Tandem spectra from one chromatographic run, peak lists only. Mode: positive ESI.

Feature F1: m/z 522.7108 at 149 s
104.1083 : 20
124.9940 : 11
136.9335 : 6
184.0741 : 100
459.2196 : 33
477.2176 : 11
504.3401 : 14
505.4113 : 5
506.3489 : 19
506.3615 : 9

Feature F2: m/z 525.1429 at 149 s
86.0984 : 6
104.1083 : 21
125.0002 : 11
184.0733 : 100
185.0759 : 11
341.3048 : 7
506.3610 : 43
507.3643 : 22
522.7186 : 5

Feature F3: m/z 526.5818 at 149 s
86.0984 : 6
104.1085 : 29
105.1115 : 11
125.0000 : 8
184.0734 : 100
185.0764 : 49
186.0777 : 36
343.3114 : 6
508.3661 : 66
524.7103 : 9

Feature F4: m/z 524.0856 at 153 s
104.1076 : 7
124.9994 : 9
184.0731 : 100
341.3050 : 9
493.3068 : 6
506.3620 : 85

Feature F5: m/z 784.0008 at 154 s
184.0730 : 6
219.1746 : 9
506.3526 : 5
524.3718 : 100
543.3438 : 9
616.1729 : 11
784.0039 : 40

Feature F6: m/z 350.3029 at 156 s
196.1402 : 2
225.0916 : 10
309.0999 : 12
309.2061 : 17
350.3055 : 100

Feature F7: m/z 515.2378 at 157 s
148.8891 : 7
232.9601 : 2
232.9835 : 30
250.9941 : 2
321.2097 : 11
515.2397 : 100

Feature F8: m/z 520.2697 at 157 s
147.0241 : 8
184.0751 : 13
321.0321 : 8
321.0403 : 11
377.1113 : 10
433.1537 : 5
459.2112 : 51
459.2268 : 36
479.1970 : 100
503.2352 : 54
520.2731 : 59

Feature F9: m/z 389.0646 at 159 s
116.9689 : 33
134.9785 : 5
195.0361 : 100
371.0546 : 18
389.0668 : 5

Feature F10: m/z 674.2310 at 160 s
337.0235 : 22
393.0856 : 23
469.1219 : 15
523.5502 : 7
525.1787 : 59
555.1605 : 9
557.1512 : 10
581.2449 : 100
614.1793 : 92
616.1770 : 91
617.9952 : 5
637.3068 : 24
638.1595 : 7
674.2220 : 17

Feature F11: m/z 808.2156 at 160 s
614.1786 : 100
616.1763 : 12
808.2079 : 98

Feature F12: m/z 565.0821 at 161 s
195.0355 : 27
310.9971 : 5
329.0060 : 17
371.0542 : 100
565.0819 : 9

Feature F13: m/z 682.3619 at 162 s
525.1791 : 3
581.2421 : 12
637.3051 : 22
659.2886 : 1
680.2096 : 1
682.3633 : 100

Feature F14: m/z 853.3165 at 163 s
217.0181 : 29
617.1797 : 3
659.2849 : 60
853.3156 : 100

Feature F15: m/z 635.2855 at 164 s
59.0659 : 25
184.0728 : 22
573.1963 : 100
620.1498 : 54

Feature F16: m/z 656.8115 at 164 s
525.1809 : 12
526.1832 : 6
527.1824 : 4
581.2411 : 39
582.2452 : 10
583.2520 : 23
637.3036 : 100
638.3049 : 6
639.3116 : 89
648.2964 : 5
654.3325 : 18
656.8109 : 20

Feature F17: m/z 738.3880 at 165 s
102.0932 : 12
102.1301 : 4
525.1647 : 5
581.2418 : 26
637.3027 : 72
659.2965 : 5
678.2787 : 3
735.2713 : 6
738.3926 : 100

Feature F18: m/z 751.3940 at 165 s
114.0930 : 24
115.0896 : 16
184.0662 : 14
557.2945 : 11
557.3828 : 3
581.2322 : 29
582.2625 : 24
633.1664 : 9
637.2952 : 9
638.3060 : 42
659.2661 : 21
691.2068 : 13
691.2294 : 9
715.4120 : 6
751.4045 : 100

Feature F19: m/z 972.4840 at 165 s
581.2415 : 13
637.3041 : 100
654.3284 : 29
972.4795 : 23

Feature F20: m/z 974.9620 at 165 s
581.2416 : 15
637.3042 : 100
638.3022 : 6
654.3264 : 18
659.2849 : 71
974.9598 : 96

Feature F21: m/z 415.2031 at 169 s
59.0761 : 8
116.9710 : 24
303.0878 : 100
355.1191 : 5
398.3459 : 10

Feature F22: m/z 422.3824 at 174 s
89.0613 : 13
133.0845 : 9
151.0962 : 25
301.2742 : 7
319.2855 : 100
405.3591 : 24
422.3837 : 27

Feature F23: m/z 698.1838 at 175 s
521.1420 : 18
594.1694 : 15
638.1569 : 100
656.1699 : 13
698.1815 : 45

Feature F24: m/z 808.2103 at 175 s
614.1822 : 100
616.1771 : 10
808.2101 : 99

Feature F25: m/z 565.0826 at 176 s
195.0350 : 22
310.9954 : 7
329.0079 : 14
371.0544 : 100
565.0844 : 8

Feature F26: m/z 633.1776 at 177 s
195.0476 : 1
483.1338 : 2
497.1374 : 1
498.1477 : 23
511.1612 : 1
532.1462 : 1
555.1389 : 4
555.1526 : 4
556.1566 : 6
557.1735 : 3
560.1501 : 9
571.1797 : 28
573.1470 : 1
573.1631 : 3
573.1770 : 1
574.1674 : 4
597.1490 : 2
600.1365 : 1
605.1840 : 2
615.1693 : 8
616.1755 : 28
633.1782 : 100

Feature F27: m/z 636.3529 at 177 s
104.1079 : 4
184.0759 : 9
339.8802 : 4
371.8770 : 4
441.9836 : 27
461.2277 : 5
480.2032 : 3
517.2560 : 3
520.3026 : 2
520.3253 : 7
556.1697 : 2
574.1884 : 3
576.3192 : 8
576.3409 : 6
576.3767 : 5
617.1800 : 4
618.0029 : 33
618.1967 : 4
636.3569 : 100

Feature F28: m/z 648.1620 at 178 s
605.1438 : 8
619.1637 : 100
630.0002 : 5
648.1567 : 59

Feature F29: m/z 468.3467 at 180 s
62.0636 : 2
75.0467 : 1
252.1680 : 5
294.3192 : 1
327.3266 : 4
425.3070 : 28
450.3374 : 17
468.3436 : 100

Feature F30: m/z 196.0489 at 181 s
88.9384 : 22
92.9339 : 4
112.0504 : 5
113.9494 : 6
115.9570 : 6
116.9683 : 100
117.9716 : 83
134.9793 : 6
135.9823 : 6
154.9786 : 9

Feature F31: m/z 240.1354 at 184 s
85.0409 : 39
116.9695 : 14
120.0845 : 3
127.0486 : 4
127.0865 : 70
155.1202 : 5
156.0589 : 9
158.0124 : 8
180.0825 : 4
180.9809 : 4
195.0365 : 13
195.1228 : 4
198.0978 : 21
198.1164 : 3
199.0427 : 3
223.1161 : 5
240.1369 : 100

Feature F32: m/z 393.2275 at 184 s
113.1320 : 4
115.0774 : 5
116.9669 : 9
149.0235 : 100
167.0361 : 12
195.0347 : 17
199.1403 : 7
279.1638 : 5
376.2616 : 47

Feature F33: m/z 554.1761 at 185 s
207.0304 : 13
223.0634 : 29
266.9990 : 17
281.0508 : 25
297.0850 : 6
341.0204 : 4
355.0696 : 80
371.1017 : 100
429.0783 : 6
537.1506 : 7
554.1740 : 23

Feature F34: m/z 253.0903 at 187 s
59.0633 : 43
116.9682 : 74
134.9788 : 6
195.0353 : 100
253.0896 : 10

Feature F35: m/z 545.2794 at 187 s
165.0289 : 6
183.0401 : 23
184.0695 : 6
195.0344 : 7
229.0021 : 37
351.3053 : 4
435.1719 : 100
545.2792 : 49

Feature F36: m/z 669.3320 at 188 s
181.0267 : 4
313.1123 : 1
313.1236 : 2
339.8827 : 2
369.1822 : 9
407.0813 : 3
441.9836 : 14
557.2056 : 7
609.3167 : 3
613.2687 : 28
616.1732 : 18
616.1953 : 11
633.1778 : 30
651.1619 : 3
669.3327 : 100

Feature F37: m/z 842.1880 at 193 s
547.1251 : 5
557.1561 : 23
616.1819 : 25
619.1676 : 12
620.1733 : 10
630.0198 : 4
648.1709 : 100
689.3656 : 4
824.2397 : 6
842.1978 : 57

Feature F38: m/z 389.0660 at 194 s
116.9685 : 34
134.9797 : 5
195.0358 : 100
371.0519 : 19
389.0629 : 5

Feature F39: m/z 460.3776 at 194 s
164.0719 : 8
176.0692 : 13
187.0936 : 2
309.2112 : 38
414.3723 : 23
419.2133 : 23
442.3419 : 12
460.3762 : 100

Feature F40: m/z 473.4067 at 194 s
116.9784 : 4
189.1021 : 15
195.0375 : 17
237.0822 : 6
279.0891 : 16
309.2081 : 20
328.2231 : 8
384.2600 : 11
430.3279 : 37
455.3995 : 72
473.4102 : 100

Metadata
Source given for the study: Homo sapiens/Rattus norvegicus
Study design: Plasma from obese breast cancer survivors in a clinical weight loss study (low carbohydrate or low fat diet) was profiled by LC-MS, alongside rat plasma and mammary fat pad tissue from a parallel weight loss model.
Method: QTOF positive mode
Dataset: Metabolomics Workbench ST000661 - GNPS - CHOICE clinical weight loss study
